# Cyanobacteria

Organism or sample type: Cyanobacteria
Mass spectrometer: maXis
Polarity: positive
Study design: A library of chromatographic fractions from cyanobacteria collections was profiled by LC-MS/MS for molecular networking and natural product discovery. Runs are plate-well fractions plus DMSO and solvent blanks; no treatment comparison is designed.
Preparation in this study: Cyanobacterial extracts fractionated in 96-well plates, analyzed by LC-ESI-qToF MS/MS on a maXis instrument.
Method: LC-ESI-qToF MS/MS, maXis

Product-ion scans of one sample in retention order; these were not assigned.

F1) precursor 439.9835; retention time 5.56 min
m/z | Int.
116.0699 | 56
117.0925 | 49
228.0093 | 58
235.1612 | 59
259.1274 | 55
273.8631 | 71
311.1901 | 60
313.1694 | 56
351.1210 | 49
351.8969 | 53
357.2434 | 63
362.1833 | 69
371.1618 | 51
381.1971 | 54
383.2199 | 63
397.1565 | 63
401.2219 | 55
401.3549 | 65
401.9251 | 49
403.2444 | 58
410.3095 | 50
423.2878 | 74
424.2094 | 62
425.2809 | 59
436.7675 | 67
437.2335 | 100
438.0076 | 51
438.2593 | 49

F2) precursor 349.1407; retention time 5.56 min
m/z | Int.
128.9491 | 41
134.9992 | 44
145.0945 | 49
160.1334 | 57
169.0595 | 52
193.0182 | 48
207.1705 | 45
216.1409 | 51
229.0892 | 54
229.1916 | 60
232.9998 | 44
250.1142 | 64
255.0915 | 48
270.2268 | 59
271.2319 | 67
281.0050 | 44
282.1135 | 85
282.2137 | 40
290.1052 | 100
291.1038 | 47
291.2328 | 49
294.9355 | 52
309.1716 | 41
314.1102 | 47
334.2343 | 40

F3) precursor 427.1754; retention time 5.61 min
m/z | Int.
115.8941 | 5
147.0809 | 5
179.1133 | 5
183.1112 | 4
199.0634 | 4
211.1531 | 4
220.0489 | 4
307.2053 | 10
308.2051 | 13
313.1094 | 5
313.1728 | 4
316.2366 | 4
317.1147 | 5
325.2097 | 7
327.2238 | 4
343.1579 | 4
367.2250 | 100
368.2268 | 40
369.2407 | 34
370.2403 | 10
375.0066 | 4
385.2341 | 6
386.2366 | 5
389.1357 | 4
392.0746 | 4
393.0983 | 5
395.0812 | 6
418.6907 | 5

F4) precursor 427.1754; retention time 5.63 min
m/z | Int.
157.0513 | 1
159.0386 | 2
197.1032 | 2
211.0378 | 2
217.1600 | 1
227.0351 | 1
234.1157 | 2
235.0605 | 2
238.0596 | 1
241.2044 | 2
288.9250 | 2
305.0674 | 2
307.1987 | 5
319.1768 | 2
325.2096 | 2
326.2135 | 2
349.2094 | 2
356.2775 | 2
367.2252 | 100
367.8588 | 2
368.2285 | 40
369.2294 | 8
385.2219 | 3
389.0925 | 2
392.0906 | 2
393.8523 | 2
395.0951 | 2
404.2580 | 1

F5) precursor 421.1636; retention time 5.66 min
m/z | Int.
119.0882 | 35
120.0564 | 39
133.0989 | 42
141.0912 | 33
143.1049 | 31
146.9810 | 100
157.0403 | 37
161.1169 | 35
167.0862 | 31
175.0781 | 36
185.1578 | 31
196.0515 | 43
210.9884 | 37
221.0576 | 35
221.1424 | 31
267.2065 | 32
282.1870 | 33
285.2193 | 76
317.2354 | 32
321.1421 | 33
327.2324 | 32
331.2182 | 37
375.2187 | 32
388.0533 | 40
392.1113 | 57
405.3150 | 32
418.2212 | 36
419.2622 | 42

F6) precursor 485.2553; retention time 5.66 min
m/z | Int.
95.9773 | 7
119.0839 | 6
135.1172 | 7
141.0888 | 6
143.0597 | 7
143.0883 | 9
147.8445 | 7
176.1460 | 7
189.1759 | 6
199.1505 | 7
222.1081 | 7
232.0259 | 7
285.2219 | 10
288.0970 | 6
328.2951 | 6
337.1142 | 8
359.2093 | 7
367.2253 | 9
372.2506 | 100
373.0558 | 7
373.2510 | 23
383.2336 | 7
401.1795 | 7
407.9310 | 8
427.2437 | 16
445.1574 | 6
447.0570 | 6
483.7072 | 8

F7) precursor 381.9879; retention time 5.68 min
m/z | Int.
79.9576 | 85
93.0717 | 69
107.9654 | 62
116.0698 | 72
119.0838 | 84
158.9596 | 69
174.0265 | 71
176.0376 | 66
181.8693 | 67
195.0719 | 80
202.0701 | 69
233.9635 | 66
235.1275 | 67
254.2277 | 72
261.0784 | 69
263.1110 | 71
267.7205 | 69
286.1077 | 62
287.2195 | 90
305.1333 | 62
311.1935 | 66
314.1383 | 72
322.2376 | 95
324.2491 | 93
348.7313 | 69
350.0975 | 64
379.3152 | 93
380.2674 | 100

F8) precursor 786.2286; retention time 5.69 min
m/z | Int.
195.1414 | 9
239.0314 | 23
240.0333 | 12
297.0784 | 9
315.1936 | 10
367.2270 | 32
368.2263 | 9
377.1742 | 13
379.9247 | 9
382.0520 | 38
384.0500 | 19
386.0495 | 14
419.0975 | 10
421.2320 | 100
422.2318 | 18
426.1523 | 22
427.2451 | 56
501.1858 | 12
519.1857 | 18
533.2070 | 12
534.2092 | 9
539.1929 | 13
547.1870 | 11
656.2156 | 12
685.4476 | 9
700.2957 | 11
718.3096 | 15
746.2511 | 10

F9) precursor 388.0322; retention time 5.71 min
m/z | Int.
86.0714 | 9
133.9838 | 9
149.0176 | 9
153.0991 | 8
184.0384 | 14
189.1645 | 9
255.1992 | 11
282.2769 | 9
283.2104 | 8
303.0859 | 8
311.8851 | 10
312.7501 | 8
314.1321 | 12
327.1816 | 9
327.2176 | 11
343.1244 | 9
350.1100 | 8
352.1194 | 100
353.1239 | 26
354.1219 | 33
367.1610 | 10
384.0573 | 7
385.0562 | 11
385.2332 | 21
386.0445 | 15
386.0784 | 22
386.2411 | 12
386.4084 | 7

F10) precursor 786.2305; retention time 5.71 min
m/z | Int.
237.0534 | 62
265.0445 | 70
275.0692 | 51
355.1663 | 53
359.1646 | 100
376.1940 | 48
377.1750 | 71
379.1614 | 60
381.0456 | 48
384.0534 | 83
390.1898 | 57
409.1897 | 57
411.2232 | 54
419.1668 | 57
421.2304 | 96
427.2440 | 68
435.0622 | 63
470.2012 | 59
501.1750 | 52
519.1908 | 78
574.2498 | 50
599.1832 | 67
674.3171 | 49
710.3618 | 53
718.2952 | 68
750.3298 | 50
768.3613 | 49
769.3451 | 68

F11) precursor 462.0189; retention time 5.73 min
m/z | Int.
139.0314 | 30
143.0865 | 16
153.0433 | 24
167.0662 | 19
175.0096 | 23
177.0031 | 15
193.0187 | 63
194.0314 | 29
195.0118 | 23
217.0238 | 13
227.1835 | 13
234.0441 | 69
236.0429 | 31
271.0710 | 13
305.0614 | 16
307.0576 | 20
369.0324 | 30
371.0282 | 57
373.0234 | 19
384.0515 | 23
386.0800 | 28
401.2294 | 13
428.0716 | 100
429.0745 | 26
430.0676 | 97
431.0722 | 46
432.0641 | 72
460.0928 | 18

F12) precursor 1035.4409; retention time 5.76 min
m/z | Int.
146.0740 | 66
276.1066 | 90
306.0446 | 97
341.2695 | 70
364.9298 | 88
372.9864 | 76
388.0727 | 71
430.3415 | 86
472.2013 | 73
484.0883 | 66
502.8410 | 68
534.3011 | 70
573.9099 | 100
605.2971 | 73
629.1624 | 76
638.2334 | 70
664.9633 | 76
667.7626 | 71
681.3071 | 88
701.7180 | 76
704.1499 | 66
712.3417 | 68
876.7216 | 68
893.3788 | 70
972.5457 | 100
974.1162 | 68
983.3788 | 78
996.0610 | 71
